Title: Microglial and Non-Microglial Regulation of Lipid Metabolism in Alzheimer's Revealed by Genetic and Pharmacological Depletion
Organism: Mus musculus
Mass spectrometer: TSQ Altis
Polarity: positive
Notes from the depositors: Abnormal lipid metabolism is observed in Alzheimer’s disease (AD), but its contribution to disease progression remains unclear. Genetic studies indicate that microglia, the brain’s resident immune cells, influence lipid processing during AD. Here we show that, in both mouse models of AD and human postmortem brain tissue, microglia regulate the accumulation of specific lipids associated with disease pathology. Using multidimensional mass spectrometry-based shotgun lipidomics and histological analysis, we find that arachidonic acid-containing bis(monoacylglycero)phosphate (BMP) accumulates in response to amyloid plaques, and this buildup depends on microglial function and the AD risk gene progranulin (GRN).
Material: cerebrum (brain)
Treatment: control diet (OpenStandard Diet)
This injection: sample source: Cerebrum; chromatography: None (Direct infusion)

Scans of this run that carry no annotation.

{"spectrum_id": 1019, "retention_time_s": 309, "mzs": [303.0000, 331.1709, 327.3333], "intensities": [1.00, 0.45, 0.18]}

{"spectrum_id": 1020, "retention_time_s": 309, "mzs": [377.5146], "intensities": [1.00]}

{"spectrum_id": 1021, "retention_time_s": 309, "mzs": [335.3333, 433.5000, 352.0015, 333.0000], "intensities": [1.00, 0.77, 0.58, 0.20]}

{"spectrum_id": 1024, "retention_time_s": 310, "mzs": [378.0833], "intensities": [1.00]}

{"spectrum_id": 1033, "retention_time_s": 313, "mzs": [385.0846], "intensities": [1.00]}

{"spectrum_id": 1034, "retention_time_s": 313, "mzs": [342.1685, 341.5071, 345.4167, 363.1667], "intensities": [1.00, 0.16, 0.13, 0.11]}

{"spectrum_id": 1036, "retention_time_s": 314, "mzs": [407.0836, 343.1667], "intensities": [1.00, 0.10]}

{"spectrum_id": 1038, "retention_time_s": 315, "mzs": [330.1667], "intensities": [1.00]}

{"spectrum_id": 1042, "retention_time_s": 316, "mzs": [327.4167, 329.4167], "intensities": [1.00, 0.73]}

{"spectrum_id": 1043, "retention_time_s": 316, "mzs": [357.0833, 341.4167], "intensities": [1.00, 0.69]}

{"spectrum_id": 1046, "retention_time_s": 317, "mzs": [343.1682, 386.2099, 331.1691, 326.9167, 383.4167], "intensities": [1.00, 0.77, 0.36, 0.22, 0.20]}

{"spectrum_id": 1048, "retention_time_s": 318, "mzs": [341.3493, 383.5037, 370.8587, 343.0064, 329.4178, 353.2523, 359.2500, 436.1667], "intensities": [1.00, 0.65, 0.42, 0.28, 0.21, 0.17, 0.16, 0.13]}

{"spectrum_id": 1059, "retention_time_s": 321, "mzs": [413.1075], "intensities": [1.00]}

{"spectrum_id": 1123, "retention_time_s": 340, "mzs": [327.1220, 329.1922, 337.2814, 343.2569, 324.9197, 383.1647, 328.2505, 333.0341, 433.3342, 330.5000, 326.1701, 386.0000, 436.2249, 428.4535, 344.4172, 387.8356, 412.2500, 355.0885, 335.1209, 357.3557, 380.0865, 371.4011, 411.3080, 334.0015, 373.0000, 446.3333, 356.2500, 378.1667], "intensities": [1.00, 0.42, 0.38, 0.36, 0.32, 0.30, 0.29, 0.27, 0.26, 0.20, 0.20, 0.19, 0.17, 0.16, 0.15, 0.14, 0.13, 0.13, 0.12, 0.12, 0.11, 0.10, 0.10, 0.09, 0.08, 0.06, 0.06, 0.05]}

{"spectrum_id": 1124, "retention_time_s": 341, "mzs": [327.1681, 311.1500, 386.2440, 325.2061, 309.3789, 333.7950, 315.0833, 436.0378, 388.3335, 332.8862, 437.4542, 394.4167, 357.2140, 385.3309, 371.4431, 387.3541, 383.1410, 312.3461, 316.1667, 340.8354, 363.5833, 419.3333, 395.5000, 329.0833, 416.1667, 324.1667, 380.1667, 374.0000], "intensities": [1.00, 0.51, 0.31, 0.29, 0.26, 0.25, 0.24, 0.23, 0.20, 0.18, 0.16, 0.14, 0.14, 0.14, 0.13, 0.11, 0.11, 0.10, 0.10, 0.09, 0.09, 0.09, 0.08, 0.06, 0.05, 0.05, 0.05, 0.05]}

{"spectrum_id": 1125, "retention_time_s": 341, "mzs": [327.2198, 371.1311, 387.4211, 301.0845, 313.0842, 357.2505, 341.3341, 397.0841, 392.2504, 329.1667, 315.0833, 377.3789, 386.5000, 311.1991, 339.4167, 369.3333, 411.4167, 361.1482, 307.1207, 436.2508, 419.2538, 312.0833, 331.5000, 373.0000, 313.9169, 364.2500, 413.2500, 325.4167], "intensities": [1.00, 0.89, 0.77, 0.77, 0.60, 0.58, 0.56, 0.46, 0.45, 0.42, 0.38, 0.35, 0.35, 0.33, 0.30, 0.30, 0.28, 0.28, 0.28, 0.27, 0.24, 0.21, 0.16, 0.16, 0.15, 0.15, 0.14, 0.14]}

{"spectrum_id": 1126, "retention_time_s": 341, "mzs": [327.2482, 343.2502, 324.9451, 399.2519, 377.9094, 397.0026, 330.9747, 357.1717, 354.0842, 311.4019, 420.1667, 436.2509, 352.1667, 335.0303, 407.5000, 388.3348, 428.3376, 329.2500, 368.0833, 381.3336, 369.2500, 385.1807, 314.9184, 433.1307, 407.0000, 363.9422, 382.0833, 312.3346], "intensities": [1.00, 0.90, 0.89, 0.75, 0.56, 0.55, 0.52, 0.46, 0.45, 0.44, 0.34, 0.31, 0.28, 0.28, 0.27, 0.26, 0.22, 0.20, 0.19, 0.19, 0.18, 0.17, 0.17, 0.16, 0.16, 0.13, 0.13, 0.12]}

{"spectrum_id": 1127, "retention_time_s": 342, "mzs": [386.3798, 328.2004, 311.1251, 435.9339, 327.1871, 364.0999, 341.2077, 337.0865, 322.0947, 430.5052, 332.0496, 387.2803, 361.2279, 303.4167, 325.1511, 309.1083, 426.4167, 348.4167, 409.2536, 410.9268, 401.0841, 325.6675, 370.8707, 446.0833, 330.0007, 400.0892, 319.4167, 300.1674], "intensities": [1.00, 0.97, 0.97, 0.93, 0.85, 0.82, 0.77, 0.60, 0.54, 0.53, 0.49, 0.47, 0.41, 0.39, 0.37, 0.37, 0.34, 0.27, 0.26, 0.25, 0.23, 0.21, 0.21, 0.20, 0.18, 0.17, 0.16, 0.16]}

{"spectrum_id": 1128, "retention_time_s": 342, "mzs": [386.3384, 387.2059, 367.1682, 328.0851, 308.8513, 327.3264, 420.2500, 411.1812, 385.3346, 359.2506, 401.2519, 325.1135, 325.9731, 353.3540, 369.0836, 371.2426, 410.4174, 307.3333, 348.1108, 316.2881, 383.3345, 380.1667, 390.9167, 421.3342, 436.3214, 398.9167, 372.0833, 361.8578], "intensities": [1.00, 0.57, 0.43, 0.42, 0.41, 0.35, 0.32, 0.30, 0.30, 0.29, 0.25, 0.25, 0.24, 0.21, 0.21, 0.19, 0.19, 0.17, 0.16, 0.15, 0.15, 0.13, 0.10, 0.10, 0.10, 0.09, 0.09, 0.08]}

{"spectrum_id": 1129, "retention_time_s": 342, "mzs": [327.2782, 311.1919, 436.2560, 370.4916, 329.1682, 386.4528, 437.2912, 385.2502, 400.1673, 357.3607, 371.8362, 328.5565, 323.9986, 315.0150, 377.3406, 309.1416, 406.3335, 311.9174, 363.4025, 402.0833, 419.5882, 416.3333, 325.0000, 381.1753, 359.0000, 307.0000, 383.1676, 318.3343], "intensities": [1.00, 0.92, 0.72, 0.67, 0.46, 0.36, 0.34, 0.30, 0.29, 0.28, 0.27, 0.26, 0.25, 0.23, 0.23, 0.22, 0.18, 0.17, 0.17, 0.16, 0.16, 0.15, 0.14, 0.12, 0.12, 0.11, 0.11, 0.09]}

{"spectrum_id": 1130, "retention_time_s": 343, "mzs": [387.0580, 437.0854, 371.1021, 317.1256, 448.8338, 357.1210, 313.1954, 325.3850, 341.1689, 309.1041, 413.2330, 347.4182, 343.5733, 377.1667, 311.0941, 363.0833, 303.3333, 420.4177, 307.3333, 329.4177, 327.3821, 349.4167, 404.1667, 419.2500, 434.0833, 436.0833, 355.2905, 333.1667], "intensities": [1.00, 0.86, 0.77, 0.73, 0.72, 0.55, 0.54, 0.52, 0.47, 0.44, 0.44, 0.43, 0.42, 0.36, 0.36, 0.34, 0.30, 0.28, 0.26, 0.25, 0.25, 0.19, 0.18, 0.17, 0.16, 0.15, 0.14, 0.14]}

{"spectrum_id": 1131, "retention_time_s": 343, "mzs": [371.0042, 311.3769, 388.7505, 329.3376, 324.9178, 355.1581, 357.2531, 323.4169, 364.1517, 327.0354, 437.1667, 413.2527, 359.2500, 397.1499, 420.9174, 313.2908, 384.1670, 373.2500, 355.9917, 309.2553, 377.3333, 315.3849, 420.1667, 439.5120, 363.0526, 436.1214, 312.2518, 341.0577], "intensities": [1.00, 0.47, 0.46, 0.44, 0.35, 0.34, 0.33, 0.31, 0.29, 0.28, 0.27, 0.26, 0.24, 0.24, 0.23, 0.23, 0.20, 0.20, 0.20, 0.18, 0.18, 0.17, 0.16, 0.16, 0.14, 0.12, 0.11, 0.11]}

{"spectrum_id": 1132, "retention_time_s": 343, "mzs": [436.3428, 388.3809, 383.3098, 371.3651, 327.4193, 314.0000, 343.3400, 386.2509, 309.9167, 309.2574, 404.5000, 354.0023, 335.0011, 427.3333, 326.9170, 393.2502, 325.2564, 336.9167, 412.9167, 357.2548, 376.8333, 353.0000, 351.0833, 311.1699, 331.3333, 324.3333, 328.3333, 387.3556], "intensities": [1.00, 0.53, 0.53, 0.48, 0.42, 0.42, 0.42, 0.41, 0.39, 0.37, 0.30, 0.30, 0.29, 0.28, 0.26, 0.25, 0.22, 0.22, 0.21, 0.19, 0.19, 0.13, 0.11, 0.11, 0.10, 0.09, 0.09, 0.08]}

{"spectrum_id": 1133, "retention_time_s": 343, "mzs": [341.1323, 386.4047, 436.1956, 383.1989, 388.5004, 357.2517, 332.9792, 333.8363, 327.1667, 312.3352, 371.0836, 373.3347, 438.0852, 380.8372, 420.0833, 378.4167, 315.3355, 336.4167, 311.2117, 405.2505, 364.2537, 441.0000, 449.2500, 330.3856, 343.1667, 313.0833, 387.3333, 318.8333], "intensities": [1.00, 0.57, 0.54, 0.53, 0.52, 0.49, 0.39, 0.36, 0.35, 0.30, 0.29, 0.27, 0.24, 0.24, 0.24, 0.19, 0.18, 0.17, 0.17, 0.15, 0.14, 0.13, 0.12, 0.12, 0.12, 0.11, 0.10, 0.10]}

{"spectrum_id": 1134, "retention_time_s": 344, "mzs": [436.2197, 386.0820, 327.2328, 403.9833, 437.1923, 343.1186, 341.2515, 311.9994, 446.8353, 313.0846, 329.3610, 418.1698, 409.3354, 331.0000, 388.5077, 361.1667, 309.2500, 311.1356, 324.0000, 357.4167, 363.2521, 328.7274, 315.0835, 413.2505, 371.2629, 420.3333, 370.6667, 326.0000], "intensities": [1.00, 0.90, 0.80, 0.55, 0.53, 0.47, 0.44, 0.44, 0.38, 0.35, 0.34, 0.29, 0.27, 0.23, 0.22, 0.19, 0.19, 0.19, 0.16, 0.16, 0.16, 0.16, 0.15, 0.12, 0.11, 0.10, 0.10, 0.10]}

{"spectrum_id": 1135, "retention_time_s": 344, "mzs": [333.0653, 386.1027, 402.0414, 437.0483, 343.0900, 389.0032, 327.3605, 353.2643, 309.1833, 384.4391, 383.4173, 350.1667, 321.0358, 446.9178, 420.0072, 387.4532, 326.1680, 378.2500, 357.1272, 312.0000, 448.4167, 407.9167, 412.0000, 311.1829, 397.4167, 316.0004, 328.0833, 300.3333], "intensities": [1.00, 0.86, 0.76, 0.70, 0.69, 0.69, 0.68, 0.64, 0.59, 0.59, 0.54, 0.54, 0.52, 0.48, 0.40, 0.40, 0.38, 0.36, 0.32, 0.31, 0.25, 0.24, 0.21, 0.20, 0.19, 0.18, 0.17, 0.16]}

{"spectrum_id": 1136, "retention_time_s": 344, "mzs": [327.1422, 386.3206, 387.1909, 325.4437, 436.1970, 364.0845, 438.2500, 331.5002, 308.1667, 323.1605, 335.3336, 343.2459, 363.1086, 302.0833, 315.0478, 307.3333, 311.3220, 309.3021, 332.9167, 439.3658, 404.1667, 437.2400, 401.0833, 351.2500, 383.4167, 309.8333, 406.0000, 353.0833], "intensities": [1.00, 0.86, 0.69, 0.58, 0.37, 0.33, 0.30, 0.30, 0.26, 0.24, 0.24, 0.19, 0.18, 0.17, 0.16, 0.16, 0.15, 0.13, 0.11, 0.11, 0.11, 0.11, 0.10, 0.10, 0.10, 0.07, 0.05, 0.04]}

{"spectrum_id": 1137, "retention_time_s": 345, "mzs": [436.1732, 315.2025, 330.2040, 397.2342, 420.2281, 307.0627, 428.4037, 311.3615, 319.4022, 325.3430, 309.3137, 386.2944, 366.3335, 422.3366, 301.4167, 350.0002, 359.0012, 438.1667, 371.1548, 423.3333, 327.1013, 313.3341, 386.9174, 357.3347, 363.2500, 413.2500, 356.0054, 408.2500], "intensities": [1.00, 0.60, 0.58, 0.55, 0.53, 0.48, 0.42, 0.38, 0.37, 0.37, 0.36, 0.33, 0.31, 0.30, 0.30, 0.28, 0.27, 0.27, 0.25, 0.24, 0.22, 0.21, 0.19, 0.17, 0.13, 0.13, 0.12, 0.12]}

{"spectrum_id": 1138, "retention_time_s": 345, "mzs": [383.1977, 371.1453, 387.1656, 338.1377, 325.0178, 310.9908, 330.8355, 448.2804, 333.0844, 408.0838, 373.3341, 423.5009, 345.3358, 315.1667, 446.2500, 366.0000, 307.2554, 436.3490, 433.0000, 409.0379, 314.0833, 302.9143, 344.1674, 357.0507, 377.2500, 329.3333, 397.0028, 327.3953], "intensities": [1.00, 0.61, 0.58, 0.57, 0.47, 0.47, 0.46, 0.44, 0.41, 0.36, 0.32, 0.27, 0.27, 0.25, 0.24, 0.22, 0.21, 0.21, 0.21, 0.15, 0.15, 0.14, 0.14, 0.11, 0.10, 0.09, 0.09, 0.08]}

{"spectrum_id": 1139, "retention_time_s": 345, "mzs": [317.0853, 327.2180, 371.0862, 387.0840, 400.3333, 311.3143, 418.3145, 315.1241, 383.2766, 367.1736, 325.2286, 309.1080, 386.4569, 333.1490, 448.0039, 397.3340, 341.3083, 363.2500, 384.0850, 436.1678, 377.1702, 307.2643, 389.3337, 342.9982, 336.9167, 313.9167, 439.0092, 426.1754], "intensities": [1.00, 0.75, 0.70, 0.61, 0.61, 0.58, 0.56, 0.53, 0.48, 0.44, 0.43, 0.40, 0.36, 0.36, 0.31, 0.27, 0.26, 0.25, 0.25, 0.24, 0.16, 0.16, 0.16, 0.14, 0.13, 0.12, 0.12, 0.09]}
